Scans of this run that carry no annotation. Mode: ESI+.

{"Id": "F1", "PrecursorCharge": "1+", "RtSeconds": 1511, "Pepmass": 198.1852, "mz_array": [81.0757, 85.1160, 99.0899, 100.1236, 107.1460, 109.0272, 111.0845, 114.0770, 121.1051, 123.0523, 135.0994, 139.0135, 141.1782, 155.0098, 156.1502, 157.0141, 164.0780, 198.1868], "intensity_array": [229, 160, 116, 212, 227, 174, 334, 269, 294, 269, 208, 79, 191, 107, 1021, 495, 106, 10000]}

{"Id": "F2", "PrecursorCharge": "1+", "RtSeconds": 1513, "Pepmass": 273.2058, "mz_array": [185.0862, 199.1110, 217.1005, 241.0844, 259.0192], "intensity_array": [2108, 5747, 553, 10000, 403]}

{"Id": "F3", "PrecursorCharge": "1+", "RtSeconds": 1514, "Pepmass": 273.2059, "mz_array": [185.0691, 199.0759, 241.0378], "intensity_array": [2003, 5425, 10000]}

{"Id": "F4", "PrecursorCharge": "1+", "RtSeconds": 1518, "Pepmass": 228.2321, "mz_array": [83.0747, 91.0443, 95.0799, 97.0786, 102.0889, 109.1237, 116.1037, 121.0640, 125.0492, 149.1323, 151.1086, 158.1675, 159.0809, 172.1844, 183.1726, 186.2221, 186.9359, 191.0831], "intensity_array": [918, 882, 828, 755, 10000, 674, 4187, 890, 476, 1026, 607, 1260, 5638, 2144, 609, 1130, 1569, 4742]}

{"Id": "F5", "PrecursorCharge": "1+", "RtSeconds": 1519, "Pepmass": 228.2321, "mz_array": [95.1070, 97.1164, 102.0945, 111.0366, 116.0953, 121.1287, 133.0406, 135.0469, 138.9536, 150.1355, 158.1323, 159.0618, 181.1948, 186.1588, 187.1600, 191.1783, 192.2263, 200.0727], "intensity_array": [1582, 708, 10000, 536, 6573, 802, 722, 925, 655, 608, 1664, 6850, 564, 1558, 4344, 5531, 2248, 930]}

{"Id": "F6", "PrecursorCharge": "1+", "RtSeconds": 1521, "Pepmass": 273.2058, "mz_array": [111.0508, 129.0237, 143.0640, 160.9349, 185.0949, 199.0850, 241.1370], "intensity_array": [1813, 792, 10000, 7227, 457, 972, 2323]}

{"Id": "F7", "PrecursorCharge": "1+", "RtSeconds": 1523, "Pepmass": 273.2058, "mz_array": [111.0701, 129.1395, 142.9992, 160.9509, 185.1065, 199.0681, 241.0251], "intensity_array": [1404, 870, 10000, 6523, 547, 1049, 1659]}

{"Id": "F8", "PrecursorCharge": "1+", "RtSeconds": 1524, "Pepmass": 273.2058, "mz_array": [111.0038, 129.0070, 142.9973, 161.0275, 185.1222, 199.1109, 231.8895, 240.9600], "intensity_array": [1298, 1127, 10000, 6870, 555, 1539, 413, 3120]}

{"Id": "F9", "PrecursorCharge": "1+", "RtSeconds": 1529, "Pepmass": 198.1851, "mz_array": [79.0900, 97.0494, 99.0253, 100.0267, 107.1043, 121.1527, 122.1607, 128.1726, 135.0930, 141.0410, 153.1932, 154.1364, 154.9895, 155.9689, 156.9895, 162.9247, 165.1848, 169.1774], "intensity_array": [623, 3958, 856, 1201, 2228, 1940, 1418, 578, 1866, 1962, 451, 549, 442, 10000, 5423, 2777, 984, 1589]}

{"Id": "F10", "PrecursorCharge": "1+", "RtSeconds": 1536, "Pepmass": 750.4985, "mz_array": [236.0867, 255.0335, 291.3059, 292.1512, 309.2495, 335.1487, 339.3121, 343.1728, 521.0308, 611.2766, 624.7507, 668.2015, 681.1104, 681.6843, 704.0097, 705.3560, 706.5816, 713.3211], "intensity_array": [1722, 1132, 10000, 1250, 1294, 2286, 2034, 2195, 5122, 1674, 1122, 1307, 1588, 3804, 3262, 4170, 1857, 2576]}

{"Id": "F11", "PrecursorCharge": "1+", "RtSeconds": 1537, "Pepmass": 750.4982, "mz_array": [235.2688, 291.2384, 327.1893, 535.3678, 563.1162, 579.3447, 625.1140, 636.5347, 647.3644, 658.7967, 681.4800, 682.7395, 687.2092, 704.1979, 705.1733, 706.3359, 709.3612, 710.9786], "intensity_array": [3452, 5244, 3972, 1423, 1450, 2759, 2808, 1528, 1896, 1791, 4609, 2360, 1486, 2065, 9336, 10000, 1707, 2556]}

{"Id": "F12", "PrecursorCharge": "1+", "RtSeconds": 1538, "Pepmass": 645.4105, "mz_array": [272.3216, 345.3939, 346.2408, 391.0097, 430.7784, 434.4503, 443.4188, 485.2082, 498.1286, 498.8729, 552.4612, 561.2199, 576.6111, 581.4368, 584.9468, 598.7510, 599.7044, 608.1075], "intensity_array": [4163, 5806, 3435, 9653, 1990, 4775, 10000, 3354, 2155, 2546, 2318, 2466, 3318, 3743, 5229, 6685, 3247, 2332]}

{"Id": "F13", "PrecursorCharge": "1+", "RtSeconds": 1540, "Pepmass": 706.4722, "mz_array": [247.1945, 291.1826, 327.2304, 405.2022, 453.0619, 454.4952, 455.0164, 536.6910, 573.6674, 578.4108, 579.2546, 579.8740, 580.5042, 644.9289, 659.0703, 659.8619, 660.6636, 661.4268], "intensity_array": [1841, 8184, 2303, 1565, 1270, 1278, 1659, 1776, 1174, 1346, 10000, 1522, 2114, 1185, 1875, 1854, 6084, 8950]}

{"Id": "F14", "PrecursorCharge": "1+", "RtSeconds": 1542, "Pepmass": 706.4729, "mz_array": [247.3005, 291.2339, 309.3149, 326.9728, 335.0446, 397.4908, 453.2952, 491.0488, 534.9770, 568.7808, 579.3399, 580.1794, 637.9578, 649.1519, 659.5040, 660.7196, 661.4213, 669.2844], "intensity_array": [5083, 10000, 1376, 3218, 1654, 954, 3745, 1962, 2280, 2413, 5361, 2314, 1543, 1044, 2590, 3315, 6304, 1022]}

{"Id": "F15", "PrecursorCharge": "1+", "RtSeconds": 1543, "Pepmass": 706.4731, "mz_array": [291.3162, 327.0842, 335.2501, 453.1993, 492.7970, 535.2711, 537.4957, 579.5171, 580.4053, 584.1227, 595.3066, 629.2672, 637.0594, 653.4828, 659.2094, 660.8905, 661.5374, 671.6853], "intensity_array": [10000, 3225, 2300, 4814, 1089, 2192, 1726, 6030, 2593, 1980, 1963, 1332, 1427, 1032, 1863, 3245, 1437, 1942]}

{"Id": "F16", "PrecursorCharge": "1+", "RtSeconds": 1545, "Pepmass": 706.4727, "mz_array": [247.1380, 279.2199, 291.2408, 327.1604, 447.2710, 453.1262, 454.2138, 486.3589, 500.0311, 570.3881, 575.1719, 579.4997, 580.3321, 641.7549, 659.5800, 660.9967, 670.4329, 671.1385], "intensity_array": [4778, 1956, 2876, 2269, 1008, 4314, 1733, 1816, 1064, 1133, 1221, 10000, 1235, 1312, 1804, 3677, 1027, 2037]}

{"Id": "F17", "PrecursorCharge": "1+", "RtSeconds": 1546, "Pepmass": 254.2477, "mz_array": [81.0441, 95.0884, 97.1169, 109.0578, 111.1197, 121.1227, 123.0834, 125.0875, 135.0899, 149.1024, 163.1096, 177.1736, 219.1840], "intensity_array": [520, 549, 581, 688, 425, 781, 804, 489, 1345, 1937, 1156, 469, 10000]}

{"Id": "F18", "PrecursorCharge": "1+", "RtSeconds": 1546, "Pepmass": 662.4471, "mz_array": [209.0101, 247.2916, 291.2685, 292.2993, 403.1511, 491.2126, 551.1533, 573.1371, 579.5073, 580.2974, 593.0813, 600.0808, 615.0771, 616.9118, 617.4869, 618.5355, 625.7653, 627.2812], "intensity_array": [958, 1815, 10000, 2800, 1159, 1730, 1392, 1992, 1339, 1163, 1084, 761, 803, 4055, 1580, 2424, 820, 750]}

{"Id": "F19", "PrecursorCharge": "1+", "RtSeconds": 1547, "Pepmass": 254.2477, "mz_array": [81.0802, 83.0879, 95.1205, 109.0648, 121.1052, 123.1317, 135.0558, 137.0840, 149.1327, 163.1104, 219.1683], "intensity_array": [613, 417, 942, 604, 792, 681, 1144, 668, 1500, 1367, 10000]}

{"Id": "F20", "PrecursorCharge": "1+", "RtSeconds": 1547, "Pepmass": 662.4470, "mz_array": [235.1131, 247.2216, 279.0854, 291.2943, 292.0401, 335.0659, 403.3080, 447.1028, 485.4196, 491.0869, 551.2753, 594.5301, 607.2047, 615.6696, 616.6258, 617.1725, 618.0176, 625.0637], "intensity_array": [2059, 1625, 2427, 9014, 1924, 4419, 1732, 1616, 1422, 2576, 1207, 1194, 1893, 1011, 1333, 10000, 2732, 953]}

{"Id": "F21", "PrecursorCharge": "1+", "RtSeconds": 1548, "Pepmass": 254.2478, "mz_array": [97.0524, 109.0938, 121.1329, 125.1053, 135.0737, 137.0670, 139.1162, 149.1655, 163.1047, 177.1948, 219.1821], "intensity_array": [467, 709, 643, 404, 1676, 744, 508, 1906, 1484, 669, 10000]}

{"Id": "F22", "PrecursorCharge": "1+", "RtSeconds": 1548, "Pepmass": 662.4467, "mz_array": [193.2139, 247.2043, 248.3081, 291.1670, 315.3253, 335.0912, 336.0471, 359.0283, 437.3076, 477.2541, 482.0876, 491.1820, 491.8594, 524.9530, 607.1747, 616.1854, 616.9577, 618.1434], "intensity_array": [2263, 6626, 1139, 10000, 980, 2186, 1836, 1292, 2244, 2167, 1060, 3171, 1339, 983, 3794, 1318, 6074, 4641]}

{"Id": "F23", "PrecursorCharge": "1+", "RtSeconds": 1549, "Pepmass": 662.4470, "mz_array": [191.0951, 193.1145, 247.0809, 255.1105, 271.1761, 291.2690, 292.1611, 299.0106, 335.0409, 491.1992, 492.0197, 494.7300, 524.8528, 614.9113, 615.7117, 617.2465, 617.9897, 625.0845], "intensity_array": [969, 1637, 2930, 1530, 842, 7666, 2253, 760, 2194, 1665, 1188, 1159, 1252, 1211, 1156, 10000, 828, 1465]}

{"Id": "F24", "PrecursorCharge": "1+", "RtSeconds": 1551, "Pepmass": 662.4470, "mz_array": [247.1719, 292.1255, 335.2080, 448.6754, 464.1532, 491.1485, 529.1161, 587.4149, 588.5864, 594.6966, 607.2015, 607.8168, 614.0557, 617.0398, 618.3696, 622.9209, 628.7314, 630.0986], "intensity_array": [4526, 3330, 6929, 3247, 4607, 7842, 4924, 2627, 2452, 5278, 3777, 2242, 3069, 10000, 4390, 2457, 2291, 5981]}

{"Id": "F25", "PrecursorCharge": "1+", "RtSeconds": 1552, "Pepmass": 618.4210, "mz_array": [173.1151, 177.1942, 205.1041, 221.2723, 247.1823, 279.0052, 291.1574, 292.2301, 319.0634, 335.1724, 447.2062, 448.2028, 485.2443, 529.1539, 550.7147, 571.9570, 573.1689, 574.1545], "intensity_array": [1281, 911, 1841, 1621, 2717, 1324, 7759, 2554, 1851, 1315, 4966, 1411, 2998, 1035, 902, 1692, 10000, 2299]}

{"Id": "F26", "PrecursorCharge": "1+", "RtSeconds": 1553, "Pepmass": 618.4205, "mz_array": [173.0492, 221.0425, 235.1520, 247.1032, 291.2314, 292.2253, 317.1844, 318.8239, 335.0223, 403.1418, 447.3322, 481.0119, 529.1733, 570.7236, 571.9962, 573.1858, 573.9349, 574.5213], "intensity_array": [1067, 1891, 1531, 4058, 9087, 1952, 1469, 1185, 2166, 1783, 7651, 972, 1322, 1277, 1114, 10000, 2144, 1234]}

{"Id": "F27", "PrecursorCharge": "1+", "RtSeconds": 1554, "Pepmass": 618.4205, "mz_array": [204.9964, 235.0360, 247.1225, 289.2646, 291.2036, 335.2278, 359.2800, 379.1953, 403.2900, 447.0617, 448.4880, 529.2284, 550.8793, 571.1815, 572.2509, 573.1296, 574.3318, 583.2551], "intensity_array": [831, 1210, 1008, 906, 10000, 773, 737, 742, 799, 6035, 722, 919, 928, 1315, 783, 5972, 1389, 764]}

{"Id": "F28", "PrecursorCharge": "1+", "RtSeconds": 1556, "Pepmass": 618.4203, "mz_array": [208.9374, 235.2278, 246.9185, 255.0380, 261.2053, 273.1726, 291.2479, 292.1461, 343.3036, 359.0940, 447.2831, 482.0682, 486.5172, 532.6244, 535.8575, 551.1563, 573.1403, 574.2489], "intensity_array": [956, 1659, 1638, 854, 1159, 1445, 8691, 1951, 864, 856, 5444, 821, 984, 1095, 1055, 894, 10000, 904]}

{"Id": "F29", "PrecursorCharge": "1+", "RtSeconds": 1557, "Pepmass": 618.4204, "mz_array": [247.1451, 253.9027, 255.2684, 291.2232, 292.2617, 314.7724, 316.9252, 335.1169, 367.3163, 394.1765, 399.2278, 413.1745, 447.1675, 511.0612, 550.8187, 572.9225, 573.5046, 577.1099], "intensity_array": [5366, 1198, 3838, 10000, 1335, 1650, 2859, 2496, 2131, 1323, 1035, 1295, 5713, 1415, 1560, 7173, 5498, 2585]}

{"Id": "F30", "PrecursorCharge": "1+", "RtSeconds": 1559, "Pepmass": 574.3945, "mz_array": [165.0903, 177.1012, 209.0527, 211.0443, 247.1840, 291.3167, 292.1733, 303.2083, 316.9483, 318.8969, 319.9606, 335.0649, 359.2226, 403.1378, 485.0071, 514.2013, 529.1871, 530.2675], "intensity_array": [1384, 725, 1155, 1075, 2229, 4734, 835, 739, 1626, 3130, 1544, 2258, 636, 5840, 764, 931, 10000, 1725]}

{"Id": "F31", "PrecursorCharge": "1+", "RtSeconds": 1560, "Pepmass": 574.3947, "mz_array": [165.1081, 191.1834, 209.0747, 235.2872, 247.1848, 279.1622, 291.1406, 292.3137, 315.0792, 316.9573, 319.0631, 335.1148, 403.0527, 404.3121, 485.3391, 527.4653, 529.1807, 530.4290], "intensity_array": [576, 665, 876, 556, 2883, 793, 4912, 801, 1871, 605, 1827, 1791, 6094, 883, 643, 587, 10000, 1185]}

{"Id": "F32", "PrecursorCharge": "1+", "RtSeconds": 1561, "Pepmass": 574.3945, "mz_array": [177.1794, 208.9813, 247.2130, 261.2107, 291.1527, 315.2649, 317.0308, 317.9929, 318.9133, 319.9564, 320.8872, 335.0486, 335.8075, 359.0595, 403.0766, 441.2003, 529.2031, 529.9612], "intensity_array": [893, 1210, 2195, 582, 5547, 895, 596, 667, 2505, 790, 798, 1705, 594, 1010, 8970, 604, 10000, 1648]}

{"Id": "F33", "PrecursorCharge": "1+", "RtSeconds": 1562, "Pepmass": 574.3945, "mz_array": [177.0327, 209.0271, 221.2817, 247.2773, 253.1256, 291.2629, 292.1847, 296.9247, 299.1506, 315.2022, 319.0272, 320.0574, 335.1153, 403.2126, 448.6602, 527.3313, 529.1891, 529.9774], "intensity_array": [548, 1786, 842, 2361, 767, 3303, 1063, 867, 521, 894, 2329, 1868, 2715, 6118, 1017, 731, 10000, 1091]}

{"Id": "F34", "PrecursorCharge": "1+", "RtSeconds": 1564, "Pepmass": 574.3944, "mz_array": [177.1416, 209.1931, 247.2529, 291.1524, 292.2840, 317.1566, 318.9888, 320.1467, 320.8837, 403.2071, 404.0966, 407.2065, 521.5790, 529.0792, 529.8058, 530.5710, 532.8822, 537.1813], "intensity_array": [970, 1443, 1620, 4543, 1427, 1453, 3975, 988, 779, 8696, 1804, 649, 1041, 10000, 1115, 806, 1370, 613]}

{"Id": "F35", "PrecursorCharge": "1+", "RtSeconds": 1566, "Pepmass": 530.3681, "mz_array": [165.1408, 209.2418, 271.1455, 291.2615, 359.1223, 360.2047, 483.2779, 484.1656, 485.1877, 486.2816], "intensity_array": [1591, 758, 537, 1910, 10000, 1359, 564, 531, 8369, 1533]}

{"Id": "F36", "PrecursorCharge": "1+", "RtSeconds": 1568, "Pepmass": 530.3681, "mz_array": [165.0087, 209.1330, 247.2520, 252.9791, 271.0108, 291.1446, 335.0812, 359.1483, 360.0454, 365.2963, 485.1558, 486.1942], "intensity_array": [914, 760, 782, 509, 479, 2747, 693, 10000, 1476, 402, 9180, 1691]}

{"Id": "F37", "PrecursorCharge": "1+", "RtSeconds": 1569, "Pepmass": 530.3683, "mz_array": [165.1589, 177.0679, 209.0350, 247.2814, 291.1624, 359.0804, 360.2258, 485.1736, 486.2831], "intensity_array": [1047, 616, 469, 520, 2186, 9585, 712, 10000, 1144]}

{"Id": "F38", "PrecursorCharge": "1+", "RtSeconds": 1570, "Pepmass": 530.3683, "mz_array": [209.1410, 265.1685, 271.2628, 291.1480, 317.0623, 335.0557, 359.1118, 360.1385, 485.1695, 486.1236], "intensity_array": [840, 414, 872, 2006, 447, 827, 10000, 1235, 6694, 1090]}

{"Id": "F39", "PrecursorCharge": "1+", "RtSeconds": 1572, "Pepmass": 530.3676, "mz_array": [177.1205, 191.1143, 247.1230, 291.3007, 315.8228, 335.1320, 359.0721, 360.1674, 374.2297, 384.9886, 394.9583, 411.0067, 421.1614, 471.5353, 484.9501, 485.4877, 486.1931, 489.1357], "intensity_array": [670, 450, 456, 1755, 518, 519, 10000, 1938, 578, 594, 455, 439, 460, 610, 6177, 1100, 1055, 943]}

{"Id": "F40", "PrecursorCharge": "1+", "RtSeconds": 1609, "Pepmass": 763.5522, "mz_array": [256.2247, 373.0863, 548.7756, 550.2528, 589.8444, 626.5452, 628.8594, 682.4686, 695.2205, 704.5456, 705.7757, 715.7120, 716.6504, 717.8136, 726.1866, 726.9721], "intensity_array": [726, 1265, 767, 2230, 2175, 2197, 853, 4619, 2717, 548, 765, 1006, 10000, 3157, 2126, 651]}

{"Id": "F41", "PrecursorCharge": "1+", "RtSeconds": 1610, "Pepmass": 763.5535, "mz_array": [456.1178, 484.5901, 507.5155, 558.6323, 585.7850, 617.0448, 627.8738, 647.3983, 670.5926, 689.8228, 695.9431, 696.5378, 716.6022, 717.1884, 726.6678, 728.3633, 730.4212, 736.2125], "intensity_array": [1405, 1938, 2500, 859, 1231, 1351, 1786, 2771, 3093, 4434, 1565, 2103, 6753, 10000, 2927, 2299, 2423, 1215]}

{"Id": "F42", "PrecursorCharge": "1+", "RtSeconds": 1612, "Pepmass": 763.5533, "mz_array": [325.2049, 461.3000, 466.7890, 538.1935, 557.8020, 562.6149, 578.0446, 622.2500, 637.6739, 663.3970, 677.2840, 679.2023, 694.9637, 695.6266, 696.1453, 716.8087, 718.0856, 727.1279], "intensity_array": [1436, 1101, 2039, 950, 2930, 2581, 1176, 505, 1924, 2449, 2839, 853, 4331, 1482, 3557, 10000, 2402, 4871]}

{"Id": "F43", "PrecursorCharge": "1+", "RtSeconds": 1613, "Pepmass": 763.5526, "mz_array": [341.1961, 444.7900, 457.6982, 493.0468, 494.1487, 557.6229, 562.2685, 624.5391, 664.4506, 670.7130, 672.2219, 677.5500, 699.3221, 705.0361, 716.2872, 717.3042, 718.0292, 733.3972], "intensity_array": [1038, 1439, 1382, 2214, 4563, 1444, 5103, 2274, 3013, 1187, 1260, 1868, 7197, 2469, 1315, 10000, 1276, 4460]}

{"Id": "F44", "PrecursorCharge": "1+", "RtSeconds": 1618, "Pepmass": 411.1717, "mz_array": [327.0586, 369.0923, 370.1268], "intensity_array": [1469, 10000, 1247]}

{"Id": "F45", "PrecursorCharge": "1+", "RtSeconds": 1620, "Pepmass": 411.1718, "mz_array": [327.0823, 369.0848, 370.1267], "intensity_array": [1831, 10000, 1578]}

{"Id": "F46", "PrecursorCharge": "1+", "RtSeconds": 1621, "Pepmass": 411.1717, "mz_array": [327.0527, 369.1372, 370.0392], "intensity_array": [1439, 10000, 2150]}

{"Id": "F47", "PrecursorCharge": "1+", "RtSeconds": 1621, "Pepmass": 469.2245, "mz_array": [227.9540, 326.3008, 329.9322, 333.0319, 342.8918, 348.8206, 350.1371, 351.7287, 398.4094, 399.3953, 400.7538, 408.0532, 409.2340, 411.3720, 422.5171, 423.7152, 428.1115, 433.2032], "intensity_array": [1781, 4172, 2642, 2316, 6489, 3601, 2490, 3882, 3459, 1892, 10000, 2603, 3757, 7466, 3125, 3091, 5098, 2646]}

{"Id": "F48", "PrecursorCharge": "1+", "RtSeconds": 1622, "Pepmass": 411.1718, "mz_array": [327.0695, 369.0516, 370.1269], "intensity_array": [1332, 10000, 1753]}

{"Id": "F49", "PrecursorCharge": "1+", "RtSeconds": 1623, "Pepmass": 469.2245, "mz_array": [170.0925, 200.1689, 260.2761, 328.8631, 336.2780, 401.3044, 401.9034, 404.2963, 410.0382, 411.0633, 422.2280, 422.8501, 424.1642, 425.1315, 427.1665, 428.1590, 430.3685, 433.0357], "intensity_array": [1837, 2050, 1195, 1067, 1461, 2659, 2681, 1219, 3096, 2642, 1676, 1449, 3457, 1035, 10000, 2192, 1797, 2981]}

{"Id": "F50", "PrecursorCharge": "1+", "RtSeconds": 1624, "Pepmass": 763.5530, "mz_array": [339.2828, 475.1893, 487.4495, 508.2733, 521.1458, 556.4792, 581.2304, 595.9940, 635.3954, 637.4556, 650.2897, 664.0429, 698.5420, 703.3688, 716.7487, 717.5377, 718.6178, 728.3685], "intensity_array": [1405, 1157, 1340, 1190, 3154, 3062, 4131, 2761, 2373, 1749, 2778, 2462, 1808, 1318, 2052, 10000, 1613, 1274]}

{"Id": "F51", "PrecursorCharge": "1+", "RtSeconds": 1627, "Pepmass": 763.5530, "mz_array": [264.9828, 462.2054, 462.7770, 473.9533, 500.8629, 569.0640, 591.5026, 592.4696, 616.7264, 627.2348, 663.4939, 668.5584, 694.0599, 694.9067, 700.2815, 717.3107, 727.3406, 738.1193], "intensity_array": [2142, 2927, 1958, 1819, 2637, 4683, 2568, 3311, 4285, 3259, 3013, 10000, 5059, 3376, 1750, 8110, 2656, 6938]}

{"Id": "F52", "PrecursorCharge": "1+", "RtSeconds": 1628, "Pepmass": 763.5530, "mz_array": [367.9243, 449.2393, 524.2871, 527.9770, 538.3049, 557.4444, 607.1150, 626.8448, 635.3688, 643.3598, 694.6540, 703.4561, 704.9274, 715.6325, 717.1188, 717.8447, 718.6330, 727.6949], "intensity_array": [3267, 2947, 1169, 4858, 1503, 2277, 3694, 5444, 1306, 2600, 6636, 6133, 4731, 2136, 1216, 10000, 1737, 9683]}

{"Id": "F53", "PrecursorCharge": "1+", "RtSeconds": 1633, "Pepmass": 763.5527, "mz_array": [276.2915, 287.0104, 389.0457, 435.8358, 456.2018, 529.7112, 579.6983, 618.9523, 620.3598, 666.4433, 686.5779, 689.6098, 693.8383, 694.9470, 699.6760, 705.1935, 716.6409, 717.3134], "intensity_array": [1158, 2725, 1040, 1482, 816, 1044, 1160, 1276, 1227, 1442, 1443, 1096, 1611, 1158, 4087, 3979, 10000, 1813]}

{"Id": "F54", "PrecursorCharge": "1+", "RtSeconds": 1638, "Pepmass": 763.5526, "mz_array": [298.2033, 393.1932, 432.9009, 440.8736, 443.1277, 461.1237, 568.7119, 595.8972, 626.9344, 634.1931, 687.6305, 694.5064, 695.7794, 703.7913, 716.0884, 716.7207, 717.2335, 729.8478], "intensity_array": [5220, 1909, 4448, 1166, 1197, 2178, 1614, 2227, 2295, 1920, 3674, 1547, 4958, 1757, 9888, 2827, 10000, 3708]}

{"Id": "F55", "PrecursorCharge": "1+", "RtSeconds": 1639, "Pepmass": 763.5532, "mz_array": [406.9919, 509.1227, 511.0783, 519.0855, 596.3180, 626.4978, 629.1491, 633.1196, 636.8509, 682.9896, 694.9947, 696.5262, 705.5192, 715.7992, 716.7866, 717.7954, 719.5967, 725.5676], "intensity_array": [3123, 3042, 4148, 2825, 3694, 9702, 4495, 1965, 5815, 3604, 5049, 1930, 8291, 5176, 10000, 4331, 4058, 3201]}

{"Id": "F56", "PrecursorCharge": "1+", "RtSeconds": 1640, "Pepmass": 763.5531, "mz_array": [260.0351, 282.7972, 299.2192, 423.3266, 454.3781, 463.1328, 565.1957, 610.5650, 627.8241, 647.2567, 695.0139, 704.2184, 704.7296, 716.5287, 717.7666, 722.6082, 726.6907, 727.4730], "intensity_array": [1522, 955, 3643, 3579, 720, 688, 883, 2019, 5229, 1908, 8013, 451, 2070, 10000, 5894, 1059, 698, 566]}

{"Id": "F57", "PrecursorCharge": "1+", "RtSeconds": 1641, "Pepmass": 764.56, "mz_array": [282.2082, 462.3334, 503.4510, 534.2584, 544.0834, 559.6216, 627.7288, 633.6180, 640.3663, 661.9899, 678.9132, 686.9082, 703.5883, 717.7361, 718.6462, 719.1715, 727.8232, 728.3454], "intensity_array": [1575, 1626, 1821, 2035, 1991, 2089, 2832, 5898, 1803, 3721, 1953, 1770, 1619, 10000, 2605, 1562, 2852, 6968]}

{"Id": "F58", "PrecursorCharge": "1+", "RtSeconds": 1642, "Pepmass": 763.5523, "mz_array": [404.8453, 491.9067, 511.7285, 558.8663, 575.9866, 592.0207, 636.8977, 647.4991, 648.3393, 659.8892, 691.0062, 694.8267, 705.4907, 716.2001, 716.8878, 717.4182, 718.1691, 737.4861], "intensity_array": [3091, 2737, 4382, 3577, 4272, 4973, 3652, 2537, 9272, 3857, 3489, 10000, 3723, 9839, 6216, 3103, 5874, 2615]}

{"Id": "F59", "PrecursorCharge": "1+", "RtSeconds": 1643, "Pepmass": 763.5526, "mz_array": [358.3283, 399.1636, 518.0720, 549.7874, 559.0920, 561.8235, 563.4600, 574.9665, 580.9233, 612.1144, 613.0067, 622.4137, 680.3733, 694.9880, 695.6266, 702.2026, 716.3723, 717.5880], "intensity_array": [2308, 2888, 4514, 3062, 10000, 2712, 4128, 3560, 3862, 6069, 2935, 3618, 5205, 2920, 2421, 2996, 8745, 5454]}

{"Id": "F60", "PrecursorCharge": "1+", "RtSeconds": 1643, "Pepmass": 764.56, "mz_array": [459.9026, 469.4088, 485.3967, 505.7305, 550.7804, 560.7074, 562.3985, 626.0164, 627.8141, 638.3332, 695.3244, 695.8282, 702.0373, 717.6750, 718.6817, 725.8630, 728.0234, 736.1376], "intensity_array": [3643, 2192, 2415, 2964, 3333, 2737, 4111, 3679, 6821, 3376, 2891, 3735, 5195, 10000, 4824, 5654, 5830, 3965]}

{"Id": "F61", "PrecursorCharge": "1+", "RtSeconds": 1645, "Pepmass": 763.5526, "mz_array": [369.1358, 397.4745, 407.3307, 456.9291, 490.1191, 492.7887, 498.7831, 525.9460, 536.6143, 580.0764, 626.7920, 694.6324, 696.5817, 704.4290, 716.7728, 717.2754, 724.1273, 726.3588], "intensity_array": [1852, 2439, 1860, 3074, 1278, 836, 1504, 1423, 1113, 1682, 633, 2722, 1515, 1628, 10000, 1072, 624, 950]}

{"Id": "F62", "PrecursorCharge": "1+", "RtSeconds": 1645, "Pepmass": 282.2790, "mz_array": [109.0921, 121.0984, 123.0235, 135.1620, 149.1082, 163.1627, 167.1924, 170.1513, 177.2193, 200.1298, 247.2337], "intensity_array": [596, 679, 634, 1715, 1415, 1032, 525, 433, 1083, 414, 10000]}

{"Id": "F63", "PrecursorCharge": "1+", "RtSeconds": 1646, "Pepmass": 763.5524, "mz_array": [410.0724, 414.7789, 484.7015, 486.2327, 609.2253, 619.8721, 626.8561, 647.0090, 653.3264, 695.9479, 705.2645, 706.5221, 713.5643, 716.5323, 717.1742, 717.7576, 718.4106, 728.9659], "intensity_array": [1982, 1798, 2625, 2712, 2422, 1946, 2491, 2230, 1874, 1782, 4399, 5610, 4592, 6475, 10000, 6357, 3433, 1669]}

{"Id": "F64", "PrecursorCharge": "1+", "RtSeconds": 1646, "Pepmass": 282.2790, "mz_array": [111.0082, 121.1345, 135.1312, 139.1624, 149.1216, 163.0323, 177.1044, 184.0620, 191.1885, 205.1662, 247.1796, 248.2432], "intensity_array": [1028, 463, 1478, 438, 1564, 1637, 927, 561, 651, 492, 10000, 941]}

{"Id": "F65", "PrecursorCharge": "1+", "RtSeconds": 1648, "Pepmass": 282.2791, "mz_array": [109.1117, 111.0909, 121.0760, 135.1368, 151.1676, 163.1746, 191.1592, 205.1468, 240.8509, 247.1665, 248.2304, 282.2751], "intensity_array": [735, 686, 772, 670, 649, 638, 942, 452, 403, 10000, 1023, 469]}

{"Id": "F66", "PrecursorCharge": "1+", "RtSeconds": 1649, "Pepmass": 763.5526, "mz_array": [314.0019, 357.2109, 381.3430, 472.2779, 535.0394, 550.4604, 559.0016, 576.3323, 613.1069, 650.2534, 677.1315, 678.2811, 680.6389, 694.6300, 696.1797, 717.8061, 718.5381, 746.2755], "intensity_array": [2275, 2474, 5928, 2476, 2360, 2874, 3052, 2798, 2925, 3467, 4700, 2759, 6113, 6577, 10000, 4114, 2100, 2275]}

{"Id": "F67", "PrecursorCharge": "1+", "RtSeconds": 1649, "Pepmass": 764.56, "mz_array": [414.3944, 493.4742, 496.9505, 554.6125, 570.6995, 597.5114, 634.4405, 673.5676, 680.4579, 696.4453, 703.4452, 705.7347, 717.4493, 718.2462, 718.9012, 727.0414, 728.0932, 734.9702], "intensity_array": [5518, 914, 1423, 1603, 1187, 2139, 1249, 2952, 2361, 10000, 1609, 2668, 7305, 5972, 4778, 1289, 2747, 1267]}

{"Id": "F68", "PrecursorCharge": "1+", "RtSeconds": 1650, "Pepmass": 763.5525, "mz_array": [355.1376, 501.3926, 537.2517, 548.5364, 595.0373, 635.0386, 671.0290, 676.6102, 678.0925, 679.5381, 681.1686, 694.6923, 698.0423, 699.9484, 716.6924, 717.3681, 725.1237, 727.8160], "intensity_array": [994, 2986, 1996, 1152, 1317, 906, 4888, 1160, 2136, 1898, 3381, 2920, 1482, 1320, 10000, 5503, 1682, 2089]}

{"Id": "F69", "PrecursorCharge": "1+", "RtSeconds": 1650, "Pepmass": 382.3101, "mz_array": [117.0726, 159.1292, 173.0689, 185.0717, 223.1407, 255.1721, 265.2236, 300.1997, 301.2755], "intensity_array": [796, 2900, 2563, 569, 842, 539, 403, 10000, 2139]}

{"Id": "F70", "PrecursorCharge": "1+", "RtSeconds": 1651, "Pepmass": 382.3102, "mz_array": [117.0471, 131.0386, 143.1503, 159.0888, 173.1272, 185.0745, 223.1609, 255.0926, 300.1934, 301.2180], "intensity_array": [634, 522, 474, 2639, 1805, 591, 601, 494, 10000, 2142]}

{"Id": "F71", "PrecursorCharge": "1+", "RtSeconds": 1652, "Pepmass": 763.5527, "mz_array": [333.4127, 436.7124, 495.0031, 571.2450, 588.1536, 609.7901, 610.3641, 624.7582, 636.8627, 647.6904, 654.2115, 659.4421, 695.9553, 716.7484, 717.5397, 724.7993, 726.3697, 739.5212], "intensity_array": [3511, 2686, 2957, 6343, 5898, 2365, 4561, 3567, 2020, 2727, 6558, 3718, 2732, 7329, 8403, 1903, 9976, 10000]}

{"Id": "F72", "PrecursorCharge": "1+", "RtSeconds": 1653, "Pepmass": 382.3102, "mz_array": [117.0403, 131.0893, 133.1379, 159.1220, 173.1205, 185.1045, 223.1065, 255.1823, 300.1522, 301.2320], "intensity_array": [754, 710, 443, 2988, 2549, 775, 623, 672, 10000, 2385]}

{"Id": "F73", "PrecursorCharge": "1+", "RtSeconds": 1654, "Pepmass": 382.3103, "mz_array": [117.1374, 131.0592, 133.0658, 143.1083, 159.1258, 173.0545, 185.1201, 237.0605, 255.2354, 300.1303, 301.2072], "intensity_array": [904, 787, 447, 409, 2455, 1818, 440, 403, 700, 10000, 1833]}

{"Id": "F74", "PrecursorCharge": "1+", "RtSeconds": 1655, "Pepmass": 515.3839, "mz_array": [312.8925, 319.2012, 351.0413, 377.8573, 378.7942, 409.8831, 415.1714, 423.9868, 440.0601, 447.8148, 455.9784, 468.9623, 469.5139, 470.4019, 473.0248, 473.6735, 477.9085, 483.2658], "intensity_array": [1735, 1741, 1528, 2637, 3125, 2423, 1305, 2976, 1687, 2739, 2200, 2257, 10000, 1821, 5366, 1917, 4128, 1610]}

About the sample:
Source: Thalassiosira pseudonana
Instrument: Thermo Scientific LTQ FT Ultra
Sample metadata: method: reverse phase LC, LTQ FT Ultra, ESI positive; extract: 90:10 water:acetonitrile
Project: MetaboLights MTBLS144 - GNPS Dissolved organic matter produced by Thalassiosira pseudonana
Keywords: Thalassiosira pseudonana
